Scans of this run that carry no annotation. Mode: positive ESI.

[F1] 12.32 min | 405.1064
313.074|2  329.068|5  341.065|7  343.046|4  344.092|13  345.094|4  347.079|30  348.081|5  357.061|8  359.079|17  360.079|5  361.089|4  372.085|42  373.088|10  375.072|100  376.077|17  377.077|2  389.089|19  390.096|95  391.099|19  392.105|3

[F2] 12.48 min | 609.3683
131.087|11  133.097|8  145.098|13  201.163|20  211.148|28  212.146|16  215.145|12  229.156|49  243.137|16  243.209|13  247.166|30  247.207|12  253.195|17  257.151|14  261.148|9  262.151|9  263.189|10  264.186|13  271.207|29  272.209|8  275.168|100  276.162|14  281.190|29  293.178|24  294.168|8  299.206|63  300.216|22  317.213|25

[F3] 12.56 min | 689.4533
83.081|5  127.114|5  131.087|10  145.102|10  173.144|5  187.152|5  255.208|22  271.204|13  273.222|68  274.226|16  289.223|18  299.198|10  300.183|4  301.219|100  302.221|26  303.211|6  317.209|26  319.227|61  320.232|19  335.219|7  336.224|5  428.434|5  475.374|5  558.027|5  635.454|5  653.413|6  671.453|32  672.450|14

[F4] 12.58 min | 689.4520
111.113|4  127.114|7  131.085|5  145.103|10  173.124|7  187.148|5  255.209|24  256.213|5  271.208|6  271.249|5  273.224|62  274.226|17  289.218|14  299.196|8  301.218|100  302.220|25  303.215|5  317.209|21  319.227|58  320.228|13  335.217|6  337.239|7  653.429|5  654.423|4  671.462|24  672.439|11  673.452|4  689.450|19

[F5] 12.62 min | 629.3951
69.086|3  72.059|3  105.068|3  127.115|4  131.092|4  133.100|3  143.085|3  145.100|9  171.119|3  185.133|3  187.150|7  199.159|4  229.159|5  230.284|3  231.166|3  255.209|29  256.210|4  273.221|78  274.223|16  275.170|8  275.223|4  283.209|5  293.180|3  301.217|100  302.220|20  319.225|49  320.232|15  337.244|3

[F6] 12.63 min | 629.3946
127.112|6  131.085|5  143.083|3  145.102|5  171.116|3  187.151|5  199.145|5  201.175|2  229.165|3  245.141|2  255.213|19  256.214|3  273.222|68  274.221|15  275.176|7  283.208|2  293.176|3  301.218|100  302.221|24  303.224|4  319.230|47  320.233|12  337.250|2

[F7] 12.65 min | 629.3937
109.102|3  127.112|7  131.086|8  143.082|2  145.100|9  159.118|2  187.143|3  199.147|5  200.145|2  201.164|2  229.153|3  255.212|24  256.212|9  257.238|2  273.223|74  274.228|12  275.173|7  276.173|4  301.217|100  302.219|25  303.224|3  319.228|52  320.231|12

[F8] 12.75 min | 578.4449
462.328|54  560.458|100

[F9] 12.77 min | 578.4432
560.450|100  560.528|56

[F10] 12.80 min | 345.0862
67.053|4  91.056|4  98.103|4  100.111|7  119.102|5  124.079|7  191.195|5  246.193|5  253.055|7  281.048|44  282.054|7  284.066|13  287.057|46  288.068|5  300.065|8  301.073|5  311.054|13  312.065|99  313.063|13  315.054|43  316.059|15  329.068|85  330.075|100  331.080|38  331.161|5  332.087|5

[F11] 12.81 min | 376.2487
179.121|12  208.141|12  209.130|33  274.190|11  275.172|16  292.201|84  293.189|30  294.221|12  302.189|100  303.190|31  358.248|27  360.092|10

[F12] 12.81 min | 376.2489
85.067|13  125.073|18  208.152|9  209.127|40  210.119|14  218.128|7  275.214|13  283.180|9  292.203|58  293.191|68  294.194|13  301.236|8  302.190|100  303.180|29  329.208|8  343.223|10  358.243|23  359.251|13

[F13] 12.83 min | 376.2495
81.101|4  85.066|5  125.068|6  126.050|5  208.140|5  209.129|39  210.126|11  218.135|8  251.877|6  275.179|14  292.202|72  293.185|67  294.192|17  301.022|5  302.185|100  303.188|30  303.287|5  304.187|6  348.323|5  358.257|13  359.247|6

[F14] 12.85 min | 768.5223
376.262|100  377.263|29  378.260|3  391.107|2  393.288|81  394.287|21  395.287|5

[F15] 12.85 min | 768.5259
273.295|2  376.258|100  377.260|30  378.267|5  393.287|76  394.292|28  394.403|2  395.290|3

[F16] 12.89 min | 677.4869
105.069|2  111.116|4  127.111|5  149.060|32  150.062|3  163.076|8  177.092|6  179.108|5  191.108|8  193.120|4  201.162|3  205.121|7  207.134|2  219.138|8  233.152|6  247.171|11  248.174|2  257.228|27  258.229|6  275.238|24  276.245|7  285.221|31  286.224|6  303.233|100  304.237|23  305.239|2  321.244|18  322.248|4

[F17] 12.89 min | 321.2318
69.072|23  81.070|46  91.055|33  93.070|29  95.085|68  105.071|48  107.084|52  109.101|83  121.099|35  127.114|27  131.088|29  133.101|43  135.045|34  135.118|56  145.101|32  147.116|33  149.060|100  149.133|22  159.116|59  161.133|37  173.128|54  187.148|40  189.164|65  191.103|28  201.163|63  257.225|85  258.231|22  285.223|28

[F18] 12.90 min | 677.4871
111.116|2  127.111|3  149.060|27  150.065|3  163.076|8  177.092|5  179.106|4  191.108|7  193.124|3  205.123|6  219.139|8  233.155|6  247.170|13  257.227|24  258.231|6  275.238|24  276.242|5  285.221|29  286.224|6  303.232|100  304.235|21  321.244|20  322.249|3

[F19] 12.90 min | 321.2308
69.070|36  81.070|41  91.054|33  93.069|28  95.085|42  105.070|62  107.086|35  109.102|48  119.086|33  121.102|28  123.118|19  127.113|25  131.086|19  133.101|46  135.043|31  135.118|60  145.101|51  147.119|28  149.061|100  159.118|32  161.132|21  173.132|49  177.164|22  189.163|31  191.106|29  201.166|56  202.166|20  257.224|54

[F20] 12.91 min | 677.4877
105.070|2  111.116|2  127.112|2  149.060|26  150.063|2  163.077|8  177.092|6  179.107|5  191.107|8  193.122|4  201.164|3  205.122|6  219.138|8  233.154|6  247.170|12  257.227|26  258.230|5  275.238|27  276.241|5  285.222|31  286.225|6  303.233|100  304.236|21  305.242|2  321.243|20  322.246|4

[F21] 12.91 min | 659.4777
111.117|4  127.110|5  149.060|45  150.060|8  163.077|14  173.134|3  177.090|11  179.104|5  191.105|9  193.126|5  201.164|4  205.120|12  207.145|3  215.138|2  219.139|13  233.157|10  234.157|5  247.171|18  257.227|26  258.231|5  275.236|22  276.241|5  285.222|30  286.223|8  303.232|100  304.235|21  321.244|16  322.253|4

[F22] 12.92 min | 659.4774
105.070|3  111.118|3  123.114|3  127.111|2  149.060|47  150.062|6  163.075|15  164.076|3  177.091|7  179.106|5  191.109|7  193.126|2  201.162|4  205.123|10  219.139|12  233.155|8  247.174|9  248.187|2  257.226|32  258.229|6  275.239|22  276.241|5  285.224|32  286.227|8  303.232|100  304.236|20  321.244|20  322.243|5

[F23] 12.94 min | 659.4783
111.119|3  149.060|60  150.062|5  159.112|2  163.075|19  164.076|3  173.133|3  177.092|12  179.105|6  191.110|12  193.124|6  201.163|4  205.122|12  207.140|3  219.139|12  229.161|2  233.153|11  247.170|18  257.228|29  258.233|7  275.237|29  276.244|4  285.220|41  286.225|8  303.233|100  304.235|21  321.244|20  322.247|4

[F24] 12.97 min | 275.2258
67.054|21  71.050|22  79.055|15  81.070|16  83.086|17  93.072|57  95.085|29  99.079|9  105.070|32  107.086|52  109.102|26  119.088|16  121.100|36  127.112|12  133.099|22  135.117|100  136.119|11  137.131|11  145.099|25  147.119|30  149.129|16  159.117|17  173.131|21  175.163|9  187.147|10  189.163|34  190.168|8  201.164|10

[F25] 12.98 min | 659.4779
143.086|6  149.060|49  163.075|14  173.130|5  177.090|10  179.108|5  189.091|7  191.109|11  193.129|5  199.149|5  205.124|7  219.137|18  233.157|11  247.171|14  255.213|10  256.212|5  257.226|26  258.230|6  275.237|25  276.245|6  285.223|35  286.227|8  301.217|16  302.220|7  303.232|100  304.235|24  321.244|19  322.243|5

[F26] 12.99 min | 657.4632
109.102|9  123.116|8  143.085|22  149.060|41  163.077|14  173.135|13  177.092|13  189.091|24  191.105|17  199.150|8  201.163|6  205.122|13  219.139|14  233.154|14  245.154|11  247.170|13  255.211|39  257.227|36  275.237|28  283.207|19  285.221|42  286.223|8  301.219|65  302.220|15  303.233|100  304.239|20  319.226|10  321.243|20

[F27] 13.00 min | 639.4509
109.101|15  143.084|43  144.090|9  145.100|8  149.059|28  157.099|16  159.117|11  173.133|30  189.090|20  191.106|11  199.148|20  203.106|14  219.142|16  233.154|10  245.153|25  246.160|10  255.210|54  256.217|17  257.222|17  265.197|9  283.209|21  284.208|10  285.222|13  301.216|100  302.222|34  303.230|30  304.237|8  319.224|16

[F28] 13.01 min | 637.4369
95.086|8  109.102|15  119.085|8  131.087|7  137.131|17  143.087|44  144.090|7  145.103|8  151.147|9  157.101|9  159.119|12  173.132|24  175.076|12  189.091|32  191.104|7  199.150|16  219.140|9  245.157|19  255.212|64  256.212|12  265.194|7  273.226|15  283.209|23  285.224|8  301.218|100  302.220|22  303.236|9  319.228|15

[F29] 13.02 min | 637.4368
95.087|5  105.069|5  109.101|7  123.116|6  131.086|8  137.134|7  143.086|21  145.101|6  157.101|5  159.119|6  173.132|10  175.078|8  189.091|22  189.165|6  199.150|10  219.139|7  245.153|10  245.224|9  255.213|46  256.215|10  273.221|38  274.225|10  283.207|14  301.217|100  302.221|16  303.230|8  319.228|32  320.231|7

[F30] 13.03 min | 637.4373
105.070|4  109.101|5  119.084|4  123.117|5  131.087|5  143.086|11  145.100|5  149.097|5  157.101|4  159.118|4  161.096|5  173.132|6  175.076|5  189.092|11  189.163|5  199.149|7  245.154|5  245.226|11  255.212|35  256.214|8  273.221|53  274.227|11  283.206|7  301.217|100  302.219|18  303.230|5  319.228|36  320.233|8

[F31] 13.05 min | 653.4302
109.102|10  127.111|10  131.087|13  143.084|8  145.100|10  159.117|7  185.136|8  243.209|7  245.228|10  253.203|18  255.211|24  261.227|8  271.208|60  272.208|17  273.222|48  274.226|11  289.219|100  290.221|28  299.204|17  301.217|71  302.222|16  303.236|8  317.212|86  318.215|24  319.229|39  320.228|7  335.223|55  336.227|9

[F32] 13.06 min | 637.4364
95.086|3  105.070|5  109.102|4  119.086|3  131.085|4  135.117|3  143.087|4  145.102|3  149.097|6  149.130|4  159.117|3  161.095|4  163.149|3  175.076|5  189.091|7  189.164|5  199.148|6  217.159|4  245.227|12  255.211|32  256.215|6  273.222|69  274.226|13  283.206|3  301.217|100  302.221|22  319.228|45  320.231|10

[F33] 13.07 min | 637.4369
95.085|3  105.071|4  109.102|4  111.116|3  119.087|3  131.086|4  133.101|3  135.117|3  143.086|3  145.102|3  149.097|5  149.131|4  161.096|4  175.076|5  189.092|7  189.163|7  199.149|5  217.159|4  245.227|13  255.211|32  256.215|6  273.222|69  274.225|13  283.207|4  301.217|100  302.220|22  319.227|46  320.231|10

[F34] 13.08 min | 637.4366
105.070|4  109.102|4  119.086|3  123.117|3  131.086|3  135.117|3  143.085|4  145.102|3  149.096|6  149.130|3  161.096|4  161.131|3  163.148|4  175.076|4  189.092|7  189.164|6  199.148|6  217.159|4  245.227|12  255.211|33  256.215|6  273.222|71  274.226|14  283.206|3  301.217|100  302.220|22  319.228|48  320.231|10

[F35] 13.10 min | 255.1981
67.053|28  69.070|17  81.069|38  91.054|63  93.071|24  95.086|32  105.072|51  107.086|23  109.100|13  117.071|26  119.089|21  123.115|13  129.071|44  131.087|39  132.088|15  133.101|13  135.121|13  143.085|100  145.104|52  149.133|16  157.101|73  159.120|43  171.118|62  173.135|20  185.132|54  186.138|18  199.147|53  213.161|29

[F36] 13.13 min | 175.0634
67.051|7  77.035|4  79.055|12  81.072|10  91.056|100  92.062|8  93.073|8  95.087|7  105.070|28  107.045|6  115.054|9  116.064|24  117.071|15  119.082|12  128.064|8  129.070|23  130.079|5  131.085|52  133.101|9  135.042|8  157.061|6

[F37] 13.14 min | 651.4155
97.101|14  121.103|10  149.133|11  175.074|22  189.093|16  205.123|14  231.140|18  241.126|17  241.196|20  255.211|25  259.133|15  269.188|17  271.205|11  273.224|55  287.202|100  288.205|23  289.216|30  297.183|72  298.191|15  301.217|72  302.219|22  315.196|96  316.198|21  317.212|29  319.226|23  333.205|46  334.236|11  335.224|20

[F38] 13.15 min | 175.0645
65.038|8  77.038|11  79.053|15  81.067|20  91.056|100  92.058|10  93.065|9  95.088|7  103.057|7  105.072|28  107.051|9  115.051|12  116.060|28  117.069|16  119.082|14  127.052|5  128.063|17  129.068|26  130.078|11  131.085|63  133.100|12  135.045|12  144.091|6  157.077|11

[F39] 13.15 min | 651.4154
109.100|8  175.076|18  189.089|9  191.104|8  205.123|10  231.144|16  241.124|11  241.199|15  245.225|9  255.212|27  259.133|14  269.188|19  271.204|11  273.222|50  274.227|8  287.201|96  288.203|17  289.214|9  297.185|58  298.189|17  301.217|63  302.221|13  315.196|100  316.202|19  317.209|20  319.226|28  333.210|51  334.207|16

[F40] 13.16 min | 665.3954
95.085|10  109.101|8  110.101|9  149.057|7  159.115|9  163.154|7  175.072|14  177.090|8  203.131|7  205.125|11  213.122|8  231.138|18  241.125|13  241.198|12  257.155|8  259.154|10  269.189|16  287.201|100  288.209|19  297.183|67  298.186|10  299.208|8  301.208|8  315.198|78  316.200|32  333.205|35  334.230|7  649.425|8

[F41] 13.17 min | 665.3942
95.094|12  109.103|7  149.059|7  159.120|8  163.073|7  175.078|13  191.116|7  205.120|14  217.119|9  224.091|7  229.124|7  231.140|16  241.121|13  241.194|28  242.197|7  259.130|11  269.194|26  270.198|7  287.202|79  288.204|19  289.214|10  297.190|49  298.193|18  315.199|100  316.196|26  317.208|11  333.208|55  334.206|8

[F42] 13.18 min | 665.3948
83.086|5  109.101|11  149.061|11  175.079|11  177.091|7  189.090|6  201.093|5  205.122|10  217.118|5  231.140|16  235.096|5  241.124|19  241.195|16  242.119|5  247.136|5  259.136|11  269.190|18  277.146|6  287.200|72  288.203|17  289.209|6  297.188|64  298.185|13  315.195|100  316.201|17  317.208|5  333.208|34  334.220|6

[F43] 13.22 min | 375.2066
67.054|14  83.049|51  95.049|100  96.056|7  113.097|7  119.088|6  173.097|7  173.132|17  175.074|7  175.114|9  175.154|11  176.147|8  177.127|9  191.144|13  201.130|54  213.132|6  219.143|9  227.135|6  229.131|6  231.136|6  241.194|9  241.257|7  269.202|8  292.208|9  297.187|16  298.183|7  315.195|28  316.206|7

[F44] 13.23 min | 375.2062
65.037|6  67.054|17  83.050|68  95.050|100  95.085|10  96.054|11  113.094|12  123.046|6  133.102|11  135.082|6  163.146|8  173.131|8  177.123|10  185.133|11  191.143|23  201.126|62  202.133|9  203.142|11  219.135|8  227.118|7  241.193|6  269.186|12  285.181|7  287.197|11  297.184|11  298.181|6  315.198|47  316.206|12

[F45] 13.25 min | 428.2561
95.049|84  95.084|18  113.096|62  119.085|27  120.087|11  123.117|12  133.101|29  173.129|19  175.149|34  177.124|11  191.144|62  192.147|12  193.159|11  201.128|100  203.142|35  219.138|73  221.156|12  237.149|57  241.190|11  251.164|12  255.160|22  269.189|30  297.177|67  298.184|17  315.196|47  316.198|12  333.207|18  375.217|58

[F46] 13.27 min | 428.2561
83.048|10  95.049|51  95.086|18  113.097|65  119.085|21  133.103|11  163.153|9  173.135|13  175.148|35  177.124|11  191.145|63  193.158|12  201.128|100  202.130|10  209.150|14  219.138|72  231.140|17  237.151|38  241.200|14  247.135|11  251.168|13  255.162|23  269.190|20  297.176|66  298.177|24  315.195|44  333.211|19  375.221|36

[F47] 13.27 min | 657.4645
95.085|4  105.069|8  109.104|5  135.116|5  145.100|5  149.057|6  149.134|5  161.132|5  163.147|4  171.117|5  189.092|4  205.122|4  245.229|12  255.212|32  256.218|6  257.223|5  273.223|55  274.223|11  275.237|11  285.222|5  301.218|100  302.218|21  303.233|53  304.244|9  319.230|37  320.233|17  320.279|6  321.241|11

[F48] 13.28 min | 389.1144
138.065|10  165.060|9  310.088|13  313.072|17  325.118|11  327.115|12  328.101|8  328.137|14  329.106|9  331.086|43  332.124|8  341.056|14  345.102|10  355.079|14  356.086|100  356.188|16  357.086|25  359.081|92  360.098|19  361.091|17  373.094|37  374.103|82  375.117|20

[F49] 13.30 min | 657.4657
95.087|5  105.072|6  109.101|11  119.084|8  121.105|6  131.086|7  133.102|5  135.117|10  145.103|5  149.103|6  163.148|6  189.167|8  199.148|6  245.229|16  255.212|33  256.220|6  257.225|14  273.222|66  274.227|12  275.237|13  283.203|7  301.217|100  302.218|30  303.232|64  304.239|9  319.229|54  320.232|14  321.236|8

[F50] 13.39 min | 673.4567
113.135|2  127.113|5  131.086|9  143.092|3  145.106|7  157.100|2  171.116|3  173.137|2  187.149|3  199.148|7  255.211|34  256.215|7  273.222|100  273.307|3  274.226|27  289.208|2  301.217|84  302.221|23  303.222|5  317.206|2  317.239|2  319.230|74  320.236|18

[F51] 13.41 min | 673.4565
127.110|3  131.085|4  145.101|7  171.115|2  187.147|2  199.148|3  255.211|28  256.212|7  273.223|100  274.225|25  275.230|3  301.217|78  302.221|19  303.228|2  319.228|84  320.232|19

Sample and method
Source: Eremophila reticulata
Instrument: micrOTOF-Q II
Study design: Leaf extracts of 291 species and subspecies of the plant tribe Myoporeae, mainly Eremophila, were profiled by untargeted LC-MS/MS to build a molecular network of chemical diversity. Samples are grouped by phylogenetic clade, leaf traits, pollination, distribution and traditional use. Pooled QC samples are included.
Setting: eremean
Material: leaf extract
Phylogenetic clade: h11
Project: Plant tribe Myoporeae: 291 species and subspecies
